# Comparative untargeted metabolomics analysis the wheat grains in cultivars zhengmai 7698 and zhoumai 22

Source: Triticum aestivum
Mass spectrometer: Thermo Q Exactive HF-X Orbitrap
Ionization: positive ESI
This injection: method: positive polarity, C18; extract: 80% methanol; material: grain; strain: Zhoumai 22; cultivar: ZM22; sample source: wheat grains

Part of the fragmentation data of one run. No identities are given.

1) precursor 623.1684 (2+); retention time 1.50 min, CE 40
dominant (> 70 %):
118.0865
major (30–70 %):
127.0391, 145.0497, 163.0601
minor (10–30 %):
97.0289, 119.0902, 146.0531, 164.0635, 325.1127, 326.1164

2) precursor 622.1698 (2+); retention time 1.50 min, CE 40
dominant (> 70 %):
118.0866
major (30–70 %):
127.0391, 145.0496, 163.0602, 213.5167
minor (10–30 %):
97.0286, 300.9577, 325.1122
trace (≤ 10 %):
213.4918, 289.0917

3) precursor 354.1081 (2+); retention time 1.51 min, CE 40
dominant (> 70 %):
85.0289, 245.0508
major (30–70 %):
69.0342, 127.0391, 143.0189, 145.0494, 214.2197, 264.0791, 272.5670, 273.0846

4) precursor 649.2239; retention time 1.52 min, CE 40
dominant (> 70 %):
347.0948, 365.1059
major (30–70 %):
201.0379, 300.9709, 329.0850, 363.0894, 421.1314, 487.1414, 493.1524, 509.1466

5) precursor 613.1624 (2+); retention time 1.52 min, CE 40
dominant (> 70 %):
231.0439, 300.9567, 355.0738, 443.1229, 613.1614
major (30–70 %):
85.0289, 127.0389, 177.0339, 272.0646, 484.1161

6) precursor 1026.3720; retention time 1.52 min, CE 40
dominant (> 70 %):
216.4017
major (30–70 %):
216.3754
minor (10–30 %):
85.3992, 91.1517, 118.8094, 133.1404, 169.4040, 295.9443, 341.1715, 440.6387

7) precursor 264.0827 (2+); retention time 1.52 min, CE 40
dominant (> 70 %):
122.0715
major (30–70 %):
118.0865
minor (10–30 %):
119.0901, 144.0478, 146.0924, 245.0507
trace (≤ 10 %):
85.0290, 147.0967, 174.0452, 183.0503

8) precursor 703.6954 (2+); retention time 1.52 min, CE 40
dominant (> 70 %):
213.3622, 213.3882
major (30–70 %):
300.9636
minor (10–30 %):
127.0390, 145.0492, 277.0001, 279.0027, 337.0205, 397.0438
trace (≤ 10 %):
1126.0135

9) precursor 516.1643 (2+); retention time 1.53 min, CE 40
dominant (> 70 %):
85.0290, 245.0508, 264.0769, 354.1083
major (30–70 %):
127.0392, 145.0496, 155.0191, 305.0721, 345.1031, 435.1343

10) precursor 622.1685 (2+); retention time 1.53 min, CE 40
dominant (> 70 %):
118.0866
major (30–70 %):
127.0391, 145.0497, 163.0602
minor (10–30 %):
97.0290, 219.1741, 219.1998, 325.1139
trace (≤ 10 %):
91.0394, 300.9545

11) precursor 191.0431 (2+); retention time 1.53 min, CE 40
dominant (> 70 %):
62.0608, 84.0450, 174.0762
major (30–70 %):
128.0708, 148.0756
minor (10–30 %):
98.9758, 119.0179, 130.0501, 173.0922, 213.8064

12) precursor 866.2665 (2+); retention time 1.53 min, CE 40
dominant (> 70 %):
300.9807
major (30–70 %):
300.9398, 710.9217
minor (10–30 %):
126.2111, 134.6026, 145.8185, 151.2193, 168.7528, 1202.9874

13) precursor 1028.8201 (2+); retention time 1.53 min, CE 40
dominant (> 70 %):
213.5229
minor (10–30 %):
300.9648
trace (≤ 10 %):
288.5233, 334.4348, 359.1265, 543.1302, 676.6481, 705.1863, 1647.5476, 1794.7820

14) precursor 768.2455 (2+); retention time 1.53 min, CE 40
dominant (> 70 %):
300.9700
major (30–70 %):
221.5448, 221.5657, 245.0523, 354.1080, 435.1333
minor (10–30 %):
224.3843, 224.5242, 224.8456, 345.1034

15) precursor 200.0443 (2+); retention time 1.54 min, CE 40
dominant (> 70 %):
141.0502, 164.1072
major (30–70 %):
85.0290, 98.9759, 110.9757, 122.0966, 158.9969, 170.9967, 182.1176, 189.0077

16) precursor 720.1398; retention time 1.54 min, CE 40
dominant (> 70 %):
275.9933, 396.0350
major (30–70 %):
73.9848, 83.9615, 185.9621, 186.9706, 276.9999, 300.9402, 300.9796, 327.3928

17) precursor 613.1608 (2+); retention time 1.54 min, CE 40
dominant (> 70 %):
85.0289, 127.0390, 231.0447, 272.0658, 362.0945, 443.1229
major (30–70 %):
145.0495, 300.9556, 484.1146, 613.1603

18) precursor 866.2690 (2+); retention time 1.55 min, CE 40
dominant (> 70 %):
221.4953
major (30–70 %):
221.4721, 560.8552
minor (10–30 %):
124.6589, 140.6345, 152.4259, 246.8687, 277.9692, 281.8480, 300.9628

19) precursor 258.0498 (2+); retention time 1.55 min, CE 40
dominant (> 70 %):
104.1072
minor (10–30 %):
86.0969, 125.0000, 184.0735
trace (≤ 10 %):
60.0815, 85.0289, 97.0288, 177.0233, 191.0392, 214.1588

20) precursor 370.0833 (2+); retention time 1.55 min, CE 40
dominant (> 70 %):
85.0289
major (30–70 %):
69.0342, 97.0289, 127.0391, 145.0496, 277.0007
minor (10–30 %):
174.9688, 186.9691, 279.0022, 397.0437

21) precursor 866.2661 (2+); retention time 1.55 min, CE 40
dominant (> 70 %):
213.5781
minor (10–30 %):
300.9429, 300.9850
trace (≤ 10 %):
152.8191, 232.7976, 257.4588

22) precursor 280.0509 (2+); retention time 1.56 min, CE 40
dominant (> 70 %):
85.0290, 262.1284
major (30–70 %):
97.0289, 127.0392, 216.1233, 277.0008
minor (10–30 %):
69.0341, 145.0494, 200.0442, 244.1182

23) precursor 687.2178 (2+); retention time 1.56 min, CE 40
dominant (> 70 %):
182.0813
major (30–70 %):
136.0753, 165.0549, 183.0857
minor (10–30 %):
127.0388, 137.0791, 163.0594, 166.0582, 221.5424, 300.9508

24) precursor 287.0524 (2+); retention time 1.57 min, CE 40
dominant (> 70 %):
85.0290, 186.0762, 206.0259
major (30–70 %):
69.0341, 81.0341, 97.0286, 98.9758, 127.0391, 216.9300, 287.0532

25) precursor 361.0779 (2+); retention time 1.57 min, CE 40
dominant (> 70 %):
281.0710
major (30–70 %):
85.0290, 191.0391, 272.0656
minor (10–30 %):
97.0289, 127.0392, 145.0496, 182.0338, 200.0444, 261.0282

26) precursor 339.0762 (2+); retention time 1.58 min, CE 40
dominant (> 70 %):
272.0655
major (30–70 %):
213.5247, 279.0015
minor (10–30 %):
176.9698, 182.0339, 188.9696, 191.0392, 272.5668, 300.9607, 309.0120

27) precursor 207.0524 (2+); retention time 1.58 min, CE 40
dominant (> 70 %):
147.0441
major (30–70 %):
85.0290, 98.9758, 110.9757, 119.0496, 161.0600, 164.0709, 170.9966, 175.0392, 189.0550

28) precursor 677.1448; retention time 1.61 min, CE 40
dominant (> 70 %):
170.9971, 201.0075, 261.0280, 423.0788
major (30–70 %):
98.9756, 216.7498, 219.0169, 279.0392, 300.9666, 543.1196

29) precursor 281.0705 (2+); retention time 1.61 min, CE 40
dominant (> 70 %):
85.0289, 127.0390, 279.0010
major (30–70 %):
69.0341, 97.0288, 145.0496, 191.0384, 200.0454, 236.9907, 238.9857

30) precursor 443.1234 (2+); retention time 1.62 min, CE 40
dominant (> 70 %):
272.0652
major (30–70 %):
191.0390
minor (10–30 %):
182.0336, 200.0443, 272.5669, 281.0710, 362.0969, 443.1230
trace (≤ 10 %):
85.0289, 261.0284
